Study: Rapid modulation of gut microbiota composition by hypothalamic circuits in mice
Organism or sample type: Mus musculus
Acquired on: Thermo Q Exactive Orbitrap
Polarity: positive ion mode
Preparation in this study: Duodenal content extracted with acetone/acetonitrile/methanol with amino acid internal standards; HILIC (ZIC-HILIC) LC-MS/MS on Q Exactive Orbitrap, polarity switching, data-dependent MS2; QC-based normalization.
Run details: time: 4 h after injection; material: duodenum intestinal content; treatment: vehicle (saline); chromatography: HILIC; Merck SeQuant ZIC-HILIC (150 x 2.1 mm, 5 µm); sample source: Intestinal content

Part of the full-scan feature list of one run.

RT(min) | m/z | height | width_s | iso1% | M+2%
5.12 | 83.0398 | 3.0e5 | 88 | - | -
5.12 | 541.1960 | 2.7e5 | 16 | - | -
5.12 | 777.3941 | 2.5e5 | 20 | 36 | -
5.12 | 205.0970 | 2.2e5 | 13 | - | -
5.12 | 558.2222 | 1.3e5 | 23 | - | -
5.12 | 514.2833 | 1.2e5 | 43 | - | -
5.12 | 388.2534 | 1.2e5 | 137 | - | -
5.12 | 293.1129 | 1.2e5 | 13 | - | -
5.12 | 794.4223 | 9.6e4 | 13 | - | -
5.12 | 144.1383 | 8.2e4 | 20 | - | -
5.12 | 364.1171 | 7.1e4 | 16 | - | -
5.12 | 222.1486 | 5.8e4 | 43 | - | -
5.12 | 75.0998 | 5.4e4 | 216 | - | -
5.12 | 114.1276 | 3.9e4 | 26 | - | -
5.12 | 172.1330 | 3.8e4 | 20 | - | -
5.18 | 450.3579 | 1.5e6 | 16 | 30 | -
5.18 | 176.1181 | 1.0e6 | 26 | 11 | -
5.18 | 342.2634 | 8.3e5 | 13 | - | -
5.18 | 154.0376 | 6.8e5 | 16 | - | -
5.18 | 139.0613 | 6.4e5 | 16 | - | -
5.18 | 668.3312 | 5.5e5 | 13 | 34 | -
5.18 | 446.3258 | 4.7e5 | 16 | - | -
5.18 | 153.0342 | 3.3e5 | 13 | - | -
5.18 | 64.0160 | 2.2e5 | 78 | - | -
5.18 | 257.1128 | 1.7e5 | 20 | - | -
5.18 | 243.1700 | 1.6e5 | 13 | - | -
5.18 | 170.0670 | 1.6e5 | 13 | - | -
5.18 | 153.0325 | 1.5e5 | 13 | - | -
5.18 | 189.0690 | 7.2e4 | 16 | - | -
5.18 | 267.1717 | 6.6e4 | 62 | - | -
5.18 | 83.0518 | 5.7e4 | 117 | - | -
5.18 | 131.0814 | 5.1e4 | 23 | - | -
5.18 | 168.1230 | 5.1e4 | 56 | - | -
5.18 | 223.1438 | 4.9e4 | 36 | - | -
5.18 | 126.1277 | 4.2e4 | 46 | - | -
5.18 | 171.1127 | 4.1e4 | 39 | - | -
5.18 | 236.1642 | 4.0e4 | 43 | - | -
5.18 | 120.1019 | 3.9e4 | 82 | - | -
5.18 | 521.5112 | 3.7e4 | 33 | - | -
5.18 | 87.0552 | 3.4e4 | 82 | - | -
5.18 | 91.0583 | 3.2e4 | 92 | - | -
5.23 | 185.1072 | 1.1e6 | 13 | - | -
5.23 | 685.3579 | 1.0e6 | 16 | 35 | -
5.23 | 102.0913 | 9.4e5 | 160 | - | -
5.23 | 412.3415 | 7.6e5 | 13 | 24 | -
5.23 | 146.1538 | 5.3e5 | 16 | - | -
5.23 | 85.0257 | 2.6e5 | 16 | - | -
5.23 | 663.3338 | 1.9e5 | 59 | - | -
5.23 | 190.1073 | 1.7e5 | 13 | - | -
5.23 | 164.1068 | 1.4e5 | 20 | - | -
5.23 | 85.0241 | 1.0e5 | 16 | - | -
5.23 | 519.1127 | 8.7e4 | 16 | - | -
5.23 | 306.2786 | 7.1e4 | 59 | - | -
5.23 | 83.0478 | 5.4e4 | 52 | - | -
5.23 | 237.1594 | 4.0e4 | 19 | - | -
5.23 | 203.1390 | 3.8e4 | 78 | - | -
5.28 | 286.3100 | 8.5e5 | 16 | 15 | -
5.28 | 85.0275 | 7.9e5 | 16 | - | -
5.28 | 84.0574 | 7.5e5 | 75 | - | -
5.28 | 67.0418 | 3.8e5 | 29 | - | -
5.28 | 410.2892 | 3.6e5 | 13 | - | -
5.28 | 100.0840 | 3.6e5 | 13 | - | -
5.28 | 210.1235 | 2.2e5 | 16 | - | -
5.28 | 277.1544 | 1.7e5 | 13 | - | -
5.28 | 420.3100 | 1.6e5 | 16 | - | -
5.28 | 410.3267 | 1.2e5 | 16 | - | -
5.28 | 83.0655 | 1.1e5 | 26 | - | -
5.28 | 152.1069 | 9.5e4 | 59 | - | -
5.28 | 384.2744 | 8.9e4 | 23 | - | -
5.28 | 116.1433 | 6.1e4 | 16 | - | -
5.28 | 95.0564 | 4.9e4 | 121 | - | -
5.34 | 394.2948 | 1.3e6 | 16 | 24 | -
5.34 | 72.0808 | 5.2e5 | 42 | - | -
5.34 | 196.1695 | 4.4e5 | 13 | - | -
5.34 | 384.3114 | 3.8e5 | 20 | 24 | -
5.34 | 392.2792 | 2.0e5 | 13 | - | -
5.34 | 239.1177 | 1.6e5 | 10 | - | -
5.34 | 137.1073 | 1.5e5 | 29 | - | -
5.34 | 272.2943 | 1.4e5 | 13 | - | -
5.34 | 81.0422 | 1.1e5 | 55 | - | -
5.34 | 284.2945 | 1.1e5 | 13 | - | -
5.34 | 175.0712 | 7.9e4 | 20 | - | -
5.34 | 111.0917 | 4.9e4 | 75 | - | -
5.39 | 124.1120 | 8.3e5 | 13 | - | -
5.39 | 83.0579 | 4.9e5 | 16 | - | -
5.39 | 470.3470 | 4.1e5 | 13 | - | -
5.39 | 156.0588 | 3.6e5 | 19 | - | -
5.39 | 83.0804 | 3.0e5 | 13 | - | -
5.39 | 390.3210 | 2.4e5 | 16 | - | -
5.39 | 266.1747 | 1.7e5 | 20 | - | -
5.39 | 149.1073 | 1.3e5 | 16 | - | -
5.39 | 278.1418 | 9.8e4 | 10 | - | -
5.39 | 470.3691 | 9.8e4 | 19 | - | -
5.39 | 664.3367 | 7.4e4 | 59 | - | -
5.39 | 233.1129 | 7.0e4 | 13 | - | -
5.39 | 250.0379 | 6.6e4 | 20 | - | -
5.39 | 460.3772 | 6.5e4 | 33 | - | -
5.39 | 155.1178 | 6.0e4 | 72 | - | -
5.39 | 684.3714 | 3.9e4 | 19 | - | -
5.39 | 148.1119 | 3.8e4 | 23 | - | -
